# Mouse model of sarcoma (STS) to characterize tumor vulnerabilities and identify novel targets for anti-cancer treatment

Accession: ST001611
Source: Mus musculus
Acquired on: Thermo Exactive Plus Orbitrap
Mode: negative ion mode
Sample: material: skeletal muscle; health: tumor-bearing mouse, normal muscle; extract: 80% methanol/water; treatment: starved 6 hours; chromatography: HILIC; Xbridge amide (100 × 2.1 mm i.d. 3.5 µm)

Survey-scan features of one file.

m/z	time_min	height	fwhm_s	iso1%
102.020	3.60	1.0e5	14	-
309.113	3.60	9.7e4	9	-
132.049	3.60	9.6e4	19	-
149.045	3.60	8.6e4	29	-
147.030	3.60	8.2e4	33	-
74.025	3.60	8.0e4	15	-
203.067	3.60	8.0e4	19	-
257.028	3.60	8.0e4	27	-
113.025	3.60	7.7e4	50	-
129.032	3.60	7.3e4	15	-
144.030	3.60	6.8e4	28	-
224.023	3.60	6.6e4	11	-
158.082	3.60	6.3e4	11	-
268.044	3.60	5.8e4	19	-
218.092	3.60	5.4e4	14	-
322.115	3.60	5.1e4	20	-
218.095	3.60	4.7e4	11	-
260.023	3.60	4.6e4	9	-
273.157	3.60	4.4e4	19	-
142.051	3.60	4.3e4	20	-
317.099	3.60	4.3e4	21	-
812.550	3.60	4.1e4	24	66
283.068	3.60	4.1e4	14	-
285.062	3.60	4.0e4	10	-
138.033	3.60	3.9e4	9	-
88.004	3.60	3.9e4	20	-
309.076	3.60	3.7e4	16	-
257.078	3.60	3.6e4	11	-
215.104	3.60	3.5e4	12	-
157.051	3.60	3.5e4	20	-
185.057	3.60	3.4e4	18	-
235.082	3.60	3.3e4	10	-
307.069	3.60	3.3e4	21	-
215.140	3.60	3.1e4	25	-
315.034	3.60	3.1e4	11	-
129.056	3.60	3.0e4	65	-
204.009	3.60	3.0e4	6	-
158.046	3.60	3.0e4	15	-
127.004	3.60	2.9e4	12	-
210.039	3.60	2.8e4	10	-
151.985	3.60	2.8e4	6	-
185.022	3.60	2.8e4	9	-
246.110	3.60	2.7e4	16	-
225.088	3.60	2.7e4	19	-
144.067	3.60	2.7e4	18	-
199.073	3.60	2.5e4	19	-
197.022	3.60	2.5e4	20	-
185.013	3.60	2.4e4	6	-
199.022	3.60	2.4e4	9	-
82.030	3.60	2.3e4	5	-
178.000	3.60	2.3e4	16	-
96.993	3.60	2.2e4	19	-
666.473	3.60	2.2e4	9	-
279.060	3.60	2.2e4	10	-
176.057	3.60	2.0e4	5	-
246.006	3.60	1.9e4	15	-
341.038	3.60	1.9e4	9	-
336.131	3.60	1.9e4	7	-
437.214	3.60	1.9e4	6	-
104.035	3.60	1.8e4	9	-
193.036	3.60	1.8e4	16	-
94.043	3.60	1.8e4	11	-
96.020	3.60	1.8e4	6	-
266.078	3.60	1.8e4	11	-
272.046	3.60	1.7e4	21	-
225.030	3.60	1.6e4	12	-
163.025	3.60	1.4e4	7	-
141.067	3.60	9.0e3	52	-
161.046	3.62	2.2e5	32	11
75.009	3.62	2.1e5	12	-
231.135	3.62	1.5e5	19	10
221.093	3.62	1.2e5	10	-
173.057	3.62	8.3e4	21	-
98.025	3.62	6.9e4	56	-
163.061	3.62	6.7e4	21	-
247.014	3.62	6.7e4	21	-
173.082	3.62	5.7e4	20	-
124.007	3.62	5.1e4	28	-
278.115	3.62	4.1e4	18	-
359.043	3.62	3.8e4	14	-
223.076	3.62	3.6e4	7	-
79.957	3.62	3.6e4	14	-
265.120	3.62	3.2e4	9	-
149.987	3.62	3.0e4	13	-
88.012	3.62	2.6e4	10	-
289.037	3.62	2.6e4	16	-
135.012	3.62	2.5e4	10	-
135.056	3.62	2.4e4	6	-
351.058	3.62	2.2e4	4	-
218.086	3.62	2.1e4	9	-
281.089	3.62	2.1e4	15	-
736.494	3.62	2.1e4	6	-
303.055	3.62	2.0e4	17	-
231.099	3.62	2.0e4	7	-
292.130	3.62	2.0e4	20	-
154.016	3.62	1.9e4	5	-
272.994	3.62	1.9e4	6	-
326.050	3.62	1.9e4	7	-
97.030	3.62	1.6e4	6	-
84.045	3.62	1.5e4	9	-
113.991	3.62	1.4e4	11	-
86.025	3.62	1.4e4	64	-
281.045	3.62	1.0e4	11	-
473.385	3.62	8.8e3	15	-
201.124	3.64	1.8e5	16	12
157.123	3.64	1.4e5	98	-
143.108	3.64	1.0e5	48	-
225.055	3.64	8.5e4	16	-
159.066	3.64	5.7e4	23	-
217.108	3.64	3.7e4	18	-
78.959	3.64	3.2e4	44	-
319.048	3.64	2.7e4	15	-
127.987	3.64	2.4e4	15	-
324.073	3.64	2.3e4	23	-
106.023	3.64	2.3e4	24	-
204.088	3.64	2.1e4	18	-
127.076	3.64	1.9e4	18	-
319.079	3.64	1.6e4	6	-
350.110	3.64	1.6e4	21	-
143.035	3.64	1.5e4	23	-
174.949	3.64	1.5e4	9	-
313.188	3.64	1.4e4	9	-
864.541	3.64	9.3e3	10	-
123.004	3.64	7.9e3	10	-
99.045	3.66	5.7e4	24	-
144.506	3.66	3.1e4	16	-
117.046	3.66	2.0e4	18	-
187.061	3.66	1.4e4	20	-
360.072	3.66	1.2e4	16	-
151.040	3.69	1.3e4	42	-
175.033	3.71	6.8e4	15	-
136.033	3.71	5.1e4	14	-
174.013	3.71	3.4e4	10	-
235.109	3.71	3.3e4	15	-
117.034	3.71	3.1e4	11	-
218.067	3.71	2.1e4	14	-
117.023	3.73	1.8e5	12	-
145.051	3.73	1.4e5	20	-
114.936	3.73	9.7e4	91	-
747.569	3.73	4.5e4	24	-
117.061	3.73	3.8e4	31	-
116.979	3.73	2.6e4	9	-
281.115	3.73	2.4e4	16	-
175.036	3.73	2.2e4	14	-
134.865	3.73	1.9e4	17	-
156.067	3.73	1.8e4	18	-
190.072	3.73	1.4e4	21	-
233.078	3.73	1.3e4	9	-
261.125	3.73	1.3e4	10	-
162.041	3.73	1.2e4	11	-
130.992	3.73	1.0e4	9	-
249.092	3.73	9.4e3	18	-
94.981	3.75	2.9e5	13	-
96.960	3.75	7.7e4	36	-
151.061	3.75	2.6e4	20	-
233.048	3.75	1.8e4	10	-
348.088	3.75	1.8e4	8	-
207.015	3.75	1.7e4	17	-
304.034	3.75	1.6e4	18	-
120.027	3.75	1.5e4	19	-
872.571	3.75	1.1e4	15	-
203.093	3.75	1.0e4	14	-
219.081	3.75	9.7e3	6	-
382.276	3.77	4.3e4	9	-
127.040	3.77	1.2e4	19	-
189.077	3.77	1.1e4	24	-
132.067	3.77	1.1e4	11	-
100.041	3.77	1.1e4	18	-
134.047	3.79	2.9e5	8	-
838.566	3.79	2.6e5	25	48
87.045	3.79	1.4e5	25	-
241.012	3.79	4.0e4	15	-
789.554	3.79	3.8e4	23	24
173.540	3.79	3.6e4	16	-
117.006	3.79	3.6e4	10	-
244.130	3.79	3.3e4	15	-
850.566	3.79	3.1e4	18	56
216.099	3.79	3.0e4	14	-
80.965	3.79	2.8e4	27	-
244.094	3.79	2.8e4	16	-
205.052	3.79	2.7e4	15	-
152.019	3.79	2.6e4	18	-
150.017	3.79	2.5e4	18	-
148.062	3.79	2.4e4	22	-
155.046	3.79	2.2e4	19	-
748.574	3.79	1.9e4	23	-
154.017	3.79	1.7e4	4	-
173.093	3.79	1.6e4	17	-
102.056	3.79	1.5e4	19	-
896.569	3.79	1.4e4	19	-
203.037	3.79	1.3e4	15	-
262.087	3.79	1.2e4	9	-
125.001	3.79	1.2e4	30	-
153.992	3.79	1.2e4	186	-
145.062	3.79	1.1e4	14	-
100.004	3.79	9.9e3	42	-
201.077	3.79	9.6e3	19	-
175.061	3.79	9.3e3	10	-
96.009	3.79	9.3e3	176	-
318.167	3.79	9.0e3	6	-
